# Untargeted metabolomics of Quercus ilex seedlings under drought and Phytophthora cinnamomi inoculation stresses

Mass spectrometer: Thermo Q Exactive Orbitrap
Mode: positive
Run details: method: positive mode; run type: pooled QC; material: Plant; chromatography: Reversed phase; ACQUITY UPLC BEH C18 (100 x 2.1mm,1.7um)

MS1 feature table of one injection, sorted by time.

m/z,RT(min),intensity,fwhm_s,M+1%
277.1278,6.69,1.7e6,3,-
514.1121,6.69,1.2e6,5,-
387.1428,6.69,1.2e6,4,-
254.2108,6.70,8.1e6,5,14
147.1165,6.70,5.5e6,5,-
309.0778,6.70,5.3e6,4,-
105.0696,6.70,4.1e6,4,-
122.0723,6.70,4.1e6,3,-
325.1313,6.70,3.5e6,3,-
340.0960,6.70,3.4e6,3,-
123.0801,6.70,3.1e6,5,-
247.1088,6.70,2.6e6,3,-
308.0699,6.70,2.5e6,3,-
117.0695,6.70,2.5e6,3,-
107.0488,6.70,2.3e6,4,-
399.2369,6.70,2.0e6,3,-
523.1775,6.70,1.9e6,4,27
299.1224,6.70,1.7e6,3,-
115.0539,6.70,1.6e6,3,-
309.1541,6.70,1.5e6,3,-
209.1616,6.70,1.4e6,6,-
421.2187,6.70,1.4e6,3,-
223.1689,6.70,1.3e6,4,-
215.1611,6.70,1.2e6,4,-
91.0538,6.70,1.2e6,3,-
326.1167,6.70,1.1e6,3,-
550.3210,6.70,1.0e6,8,-
357.2605,6.70,1.0e6,5,-
349.1482,6.70,1.0e6,4,-
317.0721,6.70,9.8e5,3,-
518.2223,6.70,9.7e5,2,-
103.0539,6.70,8.8e5,5,-
473.2347,6.72,3.3e6,4,19
237.1479,6.72,2.6e6,4,-
200.1640,6.72,2.5e6,5,-
519.1834,6.72,1.7e6,5,-
531.2765,6.72,1.6e6,3,-
254.1721,6.72,1.4e6,4,-
519.1465,6.72,1.3e6,3,-
609.2506,6.72,1.2e6,3,-
429.1722,6.72,1.1e6,3,-
465.2111,6.72,1.0e6,4,-
295.1875,6.72,8.8e5,9,-
165.1270,6.73,4.7e6,5,11
423.2342,6.73,4.0e6,3,-
203.1791,6.73,3.9e6,5,17
553.1879,6.73,2.6e6,3,-
505.2033,6.73,2.4e6,4,-
391.1719,6.73,2.1e6,3,-
501.2296,6.73,1.7e6,4,26
547.3442,6.73,1.7e6,4,-
273.0751,6.73,1.7e6,4,-
418.2795,6.73,1.7e6,3,-
221.1895,6.73,1.6e6,5,-
219.1014,6.73,1.3e6,7,-
189.1269,6.73,1.1e6,6,-
483.2192,6.73,1.1e6,6,-
227.1636,6.74,3.4e6,4,-
149.0957,6.74,3.1e6,9,-
573.2507,6.74,2.1e6,5,25
172.9780,6.74,2.0e6,30,-
153.0906,6.74,1.7e6,4,-
485.2344,6.74,1.3e6,5,-
491.1173,6.74,1.1e6,3,-
513.0991,6.74,1.0e6,3,-
667.2342,6.74,9.6e5,3,-
229.1193,6.76,7.3e6,3,13
236.1671,6.76,3.3e6,35,-
835.3130,6.76,2.6e6,4,46
125.0958,6.76,2.1e6,4,-
139.1114,6.76,1.9e6,5,-
162.9913,6.76,1.8e6,22,-
464.3083,6.76,1.7e6,3,-
547.2142,6.76,1.6e6,3,-
555.2764,6.76,1.4e6,9,-
341.1375,6.76,1.4e6,5,-
442.3262,6.76,1.3e6,3,-
631.9737,6.76,1.1e6,2,-
575.2086,6.76,9.5e5,4,-
95.0852,6.76,9.3e5,5,-
134.9961,6.77,6.6e6,15,-
195.1348,6.77,1.6e6,6,-
529.2608,6.77,1.2e6,5,-
454.2638,6.77,9.2e5,3,-
175.1477,6.78,8.8e6,3,12
109.1009,6.78,8.3e6,5,8
119.0853,6.78,6.7e6,4,-
256.2264,6.78,3.9e6,3,-
158.1536,6.78,3.1e6,4,-
437.2372,6.78,1.7e6,4,-
295.1212,6.78,1.3e6,3,-
529.2246,6.78,1.2e6,3,-
209.1142,6.78,1.0e6,4,-
151.1478,6.78,9.9e5,3,-
463.2163,6.79,5.7e6,5,23
545.2558,6.79,3.8e6,5,-
480.2432,6.79,2.3e6,5,-
251.0852,6.79,1.6e6,5,-
523.2739,6.79,1.3e6,4,-
566.4260,6.79,1.2e6,3,-
379.3046,6.81,3.4e6,13,-
334.2587,6.81,2.0e6,3,31
540.3008,6.81,1.6e6,4,-
361.2940,6.81,1.2e6,9,-
689.4920,6.81,1.2e6,3,-
480.3016,6.82,3.9e6,3,52
595.1434,6.82,3.1e6,4,35
377.1588,6.82,2.2e6,4,-
922.7042,6.82,1.9e6,3,71
325.1274,6.82,1.6e6,4,-
479.7985,6.82,1.6e6,3,-
103.0704,6.82,1.3e6,3,-
495.8116,6.82,1.3e6,3,-
617.1251,6.82,1.2e6,5,-
506.3101,6.82,1.1e6,3,-
950.7354,6.82,1.0e6,3,-
113.3344,6.82,9.5e5,3,-
199.1325,6.82,9.1e5,6,-
498.2309,6.82,9.0e5,6,-
503.1872,6.82,8.9e5,3,-
545.1981,6.83,6.1e6,5,30
540.2429,6.83,5.6e6,4,29
163.0750,6.83,3.9e6,7,13
207.0987,6.83,3.0e6,5,-
525.3620,6.83,1.5e6,4,-
475.8711,6.83,1.4e6,4,54
185.1170,6.83,1.2e6,6,-
486.8626,6.83,1.1e6,4,54
235.1662,6.85,2.9e6,4,-
537.1932,6.85,2.5e6,4,-
532.2377,6.85,1.1e6,3,-
417.1534,6.85,1.1e6,7,-
545.1639,6.85,1.0e6,5,-
307.2626,6.85,8.7e5,7,-
225.1480,6.86,3.8e6,4,-
413.2137,6.86,2.0e6,3,-
547.3443,6.86,1.5e6,8,26
655.1646,6.86,1.4e6,4,-
452.3348,6.86,1.2e6,2,-
607.2710,6.86,1.1e6,3,-
593.2556,6.87,9.5e6,3,32
134.9962,6.87,6.6e6,4,-
244.1903,6.87,6.6e6,4,-
588.3002,6.87,4.7e6,3,30
272.2215,6.87,2.8e6,4,-
505.1671,6.87,2.6e6,4,-
415.1954,6.87,1.9e6,6,-
131.0489,6.87,1.8e6,8,-
571.2734,6.87,1.6e6,4,-
355.1720,6.87,1.5e6,4,-
305.1140,6.87,1.5e6,3,-
251.1273,6.87,1.5e6,4,-
533.1281,6.87,1.3e6,3,-
295.1874,6.87,1.3e6,3,-
465.1742,6.87,1.1e6,4,-
167.1426,6.87,1.1e6,11,-
473.2350,6.87,1.0e6,4,-
553.2616,6.87,9.0e5,9,-
497.1983,6.89,9.1e6,7,24
641.2554,6.89,5.8e6,3,35
515.1878,6.89,4.6e6,3,28
492.2428,6.89,4.4e6,7,23
423.2344,6.89,3.1e6,4,-
233.1168,6.89,3.1e6,4,-
283.1535,6.89,2.8e6,4,-
291.1197,6.89,2.5e6,4,-
203.1791,6.89,2.4e6,5,-
510.2324,6.89,2.3e6,3,23
163.1113,6.89,2.2e6,5,-
441.2086,6.89,1.9e6,5,25
211.0962,6.89,1.6e6,8,-
147.1165,6.89,1.6e6,5,-
604.4032,6.89,1.3e6,3,-
418.2789,6.89,1.2e6,4,-
421.1848,6.89,1.1e6,4,-
521.1620,6.90,3.5e6,3,-
543.2400,6.90,3.0e6,6,27
625.1540,6.90,1.3e6,3,-
516.2073,6.90,1.3e6,5,32
561.1567,6.90,1.3e6,4,-
239.2000,6.90,1.1e6,7,-
205.1220,6.90,1.1e6,5,-
450.2324,6.92,5.3e6,4,24
433.2059,6.92,5.0e6,5,22
236.0800,6.92,2.1e6,3,22
267.1561,6.92,1.9e6,5,-
129.0543,6.92,1.9e6,78,-
162.9912,6.92,1.8e6,9,-
134.9962,6.93,7.0e6,7,-
597.2505,6.93,1.9e6,4,28
581.2555,6.93,1.6e6,3,-
595.1434,6.93,1.4e6,3,-
383.1668,6.93,1.2e6,3,-
455.2235,6.94,2.9e6,5,21
255.0898,6.94,1.9e6,3,-
297.2031,6.94,9.7e5,5,-
221.1531,6.96,3.5e6,4,-
459.2192,6.96,1.8e6,7,24
489.2086,6.96,1.5e6,7,28
193.1584,6.97,9.2e6,4,14
